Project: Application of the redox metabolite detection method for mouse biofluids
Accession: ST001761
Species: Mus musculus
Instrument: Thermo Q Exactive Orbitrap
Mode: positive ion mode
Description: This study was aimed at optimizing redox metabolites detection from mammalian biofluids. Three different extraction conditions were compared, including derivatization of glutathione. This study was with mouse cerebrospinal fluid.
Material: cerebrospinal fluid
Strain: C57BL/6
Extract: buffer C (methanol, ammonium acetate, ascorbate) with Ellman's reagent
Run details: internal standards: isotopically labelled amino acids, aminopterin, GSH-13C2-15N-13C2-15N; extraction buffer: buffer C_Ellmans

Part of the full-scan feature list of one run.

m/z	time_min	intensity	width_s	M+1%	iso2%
878.960	1.92	1.3e5	10	39	-
406.999	1.92	1.2e5	9	-	-
459.993	1.95	5.5e5	10	15	10
304.175	1.95	4.7e5	10	13	-
488.024	1.95	4.7e5	12	16	12
432.976	1.95	4.4e5	7	22	-
332.206	1.95	2.3e5	10	18	-
219.195	1.97	3.9e5	12	14	-
549.977	1.97	2.2e5	10	28	41
149.060	1.97	2.2e5	13	-	-
365.061	1.97	2.0e5	10	-	-
456.052	1.97	1.6e5	10	21	-
498.099	1.97	1.5e5	10	19	-
360.180	2.00	1.9e5	13	27	-
74.096	2.02	1.6e7	20	-	-
237.196	2.02	3.1e5	83	-	-
454.958	2.02	1.4e5	13	-	-
236.222	2.05	1.9e5	15	11	-
209.153	2.05	1.9e5	12	-	-
191.164	2.07	2.0e6	11	10	4
228.195	2.07	1.2e6	21	16	-
407.268	2.07	2.1e5	186	-	-
378.987	2.07	1.6e5	9	-	-
115.112	2.07	1.6e5	12	-	-
163.075	2.07	1.5e5	16	-	-
208.190	2.07	1.2e5	9	-	-
273.253	2.10	3.1e5	21	16	-
177.148	2.10	1.2e5	12	-	-
113.060	2.12	3.7e5	19	-	-
214.180	2.12	3.1e5	27	14	-
219.122	2.12	2.2e5	9	-	-
264.180	2.12	1.2e5	9	-	-
217.107	2.12	1.1e5	12	-	-
241.169	2.15	1.5e5	12	-	-
236.149	2.15	1.5e5	9	-	-
252.078	2.15	1.3e5	12	-	-
220.088	2.17	1.8e5	12	-	-
238.111	2.20	2.1e5	14	-	-
238.109	2.20	1.5e5	20	-	-
238.083	2.20	1.3e5	14	-	-
238.099	2.22	4.6e7	14	14	31
226.180	2.22	9.2e5	9	14	-
235.090	2.22	7.0e5	12	15	-
128.953	2.22	2.8e5	18	-	-
365.300	2.22	2.7e5	17	18	-
239.097	2.22	1.6e5	14	-	-
216.195	2.22	1.6e5	11	-	-
448.290	2.22	1.5e5	183	-	-
520.332	2.22	1.3e5	11	-	-
244.190	2.25	8.1e5	9	14	-
289.248	2.25	3.2e5	9	20	-
476.305	2.25	1.6e5	12	31	-
74.096	2.27	1.6e7	6	-	-
135.101	2.27	8.7e5	41	-	-
166.042	2.27	1.5e5	15	-	-
163.031	2.27	1.2e5	24	-	-
189.046	2.27	1.2e5	12	-	-
224.083	2.30	3.9e7	12	12	32
207.057	2.30	6.5e6	12	12	32
125.015	2.30	2.5e6	14	8	30
179.062	2.30	1.5e6	12	12	30
222.068	2.30	4.9e5	12	15	31
432.279	2.30	2.6e5	11	22	-
206.073	2.30	2.1e5	11	16	24
74.098	2.30	1.6e5	51	-	-
225.081	2.30	1.6e5	12	-	-
256.091	2.32	1.1e6	18	17	-
388.253	2.32	4.7e5	8	15	-
212.164	2.32	2.8e5	11	-	-
224.074	2.32	2.2e5	11	-	-
516.008	2.32	1.3e5	11	-	-
253.100	2.35	2.1e5	9	-	-
117.091	2.35	1.6e5	12	-	-
449.365	2.35	1.3e5	74	-	-
230.174	2.35	1.2e5	9	-	-
135.101	2.37	2.3e6	8	8	-
251.084	2.37	1.1e6	11	12	4
344.227	2.37	4.8e5	9	16	-
156.138	2.37	2.4e5	9	-	-
89.060	2.37	2.2e5	12	-	-
152.128	2.37	2.0e5	9	-	-
73.065	2.37	1.6e5	15	-	-
172.133	2.40	1.3e5	26	-	-
74.096	2.42	1.6e7	23	-	-
254.094	2.42	3.6e6	18	14	-
535.022	2.42	7.9e5	8	23	11
300.201	2.42	5.1e5	8	-	-
283.174	2.42	3.0e5	8	-	-
222.031	2.42	2.3e5	8	-	-
325.970	2.42	2.0e5	11	-	-
328.232	2.42	1.9e5	6	-	-
241.133	2.42	1.6e5	35	-	-
415.967	2.42	1.4e5	9	-	-
362.253	2.42	1.2e5	6	-	-
192.159	2.45	4.2e6	8	9	-
223.052	2.45	5.6e5	18	19	30
299.033	2.45	2.6e5	9	-	-
198.149	2.45	1.8e5	5	-	-
163.123	2.45	1.3e5	9	-	-
174.149	2.45	1.3e5	11	-	-
309.253	2.45	1.1e5	14	-	-
239.148	2.47	1.2e6	6	11	-
239.066	2.47	6.7e5	6	-	-
284.206	2.47	4.0e5	6	-	-
284.196	2.47	3.1e5	63	13	-
256.175	2.47	2.8e5	6	-	-
226.099	2.52	1.3e5	14	-	-
240.078	2.55	2.9e7	17	13	33
242.093	2.55	5.6e5	15	14	37
177.046	2.55	5.1e5	15	15	31
205.041	2.55	5.0e5	15	15	30
151.031	2.55	2.6e5	12	-	-
209.072	2.55	1.8e5	17	-	-
211.180	2.55	1.4e5	84	-	-
241.076	2.55	1.2e5	12	-	-
195.057	2.58	1.2e6	15	13	32
237.105	2.58	7.6e5	20	12	-
195.122	2.60	1.8e6	14	10	-
240.180	2.60	2.7e5	15	-	-
383.995	2.60	2.0e5	14	15	-
240.065	2.60	1.9e5	15	-	-
221.110	2.63	4.8e6	18	12	4
427.959	2.63	3.3e5	15	12	-
240.068	2.63	1.5e5	17	-	-
167.081	2.65	1.3e5	15	-	-
181.026	2.68	2.4e5	12	-	-
281.222	2.73	1.8e5	18	-	-
74.096	2.80	9.6e6	9	-	-
125.071	2.83	1.8e5	27	-	-
268.960	2.85	7.8e5	38	-	-
168.123	2.85	3.5e5	15	-	-
514.931	2.85	1.8e5	24	-	-
386.977	2.85	1.3e5	15	-	-
151.096	2.88	1.4e6	14	7	-
267.206	2.95	1.2e5	23	22	-
74.096	2.98	8.9e6	24	-	-
103.955	3.00	1.2e5	16	-	-
149.013	3.03	1.5e5	15	-	-
169.097	3.03	1.1e5	15	-	-
233.914	3.05	2.8e5	12	-	-
235.913	3.05	2.6e5	12	-	-
415.042	3.05	2.0e5	28	-	-
144.982	3.08	2.1e6	18	5	45
417.020	3.08	2.0e5	22	22	-
208.154	3.08	1.6e5	13	-	-
358.979	3.08	1.2e5	25	-	-
417.039	3.10	1.2e5	21	-	-
504.887	3.13	1.7e5	16	-	-
123.055	3.15	1.5e6	7	7	-
253.190	3.15	7.7e5	18	14	-
155.081	3.15	4.9e5	16	8	-
505.981	3.18	8.8e5	19	18	16
498.879	3.18	1.5e5	19	16	29
477.949	3.27	3.0e6	31	18	18
482.905	3.27	4.6e5	28	18	-
153.066	3.27	3.9e5	16	8	-
910.848	3.27	2.2e5	18	41	34
472.915	3.27	1.5e5	18	28	-
900.857	3.37	2.2e5	15	41	29
74.096	3.40	8.0e6	12	-	-
474.008	3.42	1.2e7	19	19	13
878.876	3.42	1.5e6	15	38	32
466.906	3.42	1.2e6	22	17	-
502.039	3.42	1.7e5	22	26	-
532.014	3.47	1.3e5	24	-	-
74.096	3.50	5.6e6	6	-	-
873.920	3.50	6.2e5	16	45	31
445.952	3.50	3.5e5	4	-	-
468.903	3.50	2.4e5	24	17	-
450.932	3.52	7.0e6	19	16	12
410.940	3.52	7.6e5	26	15	13
135.101	3.52	5.5e5	48	-	-
121.039	3.52	2.4e5	22	-	-
523.955	3.52	1.5e5	18	-	-
445.977	3.55	6.4e7	29	18	12
239.175	3.55	1.6e6	21	-	-
846.903	3.55	5.4e5	13	38	29
428.950	3.55	1.6e5	25	27	24
446.003	3.59	3.7e5	25	-	-
449.967	3.62	3.2e5	28	-	-
240.178	3.62	2.3e5	21	-	-
139.050	3.62	2.0e5	25	-	-
75.100	3.64	2.8e5	41	-	-
185.092	3.67	3.9e6	18	9	1
167.081	3.67	2.6e5	19	-	-
445.952	3.77	2.4e5	16	-	-
74.096	3.81	4.8e6	16	-	-
113.071	3.81	2.4e5	16	-	-
491.982	3.86	2.2e5	61	24	-
118.122	3.91	1.3e5	19	-	-
150.112	3.94	3.1e5	20	9	-
74.096	4.03	4.5e6	16	-	-
257.076	4.08	1.6e5	32	-	-
268.103	4.16	2.9e5	22	11	-
442.036	4.18	2.3e6	42	17	7
414.058	4.18	1.1e5	26	-	-
417.003	4.20	1.4e6	38	13	2
379.971	4.20	1.8e5	31	-	-
180.086	4.20	1.6e5	44	-	-
413.783	4.20	1.1e5	10	-	-
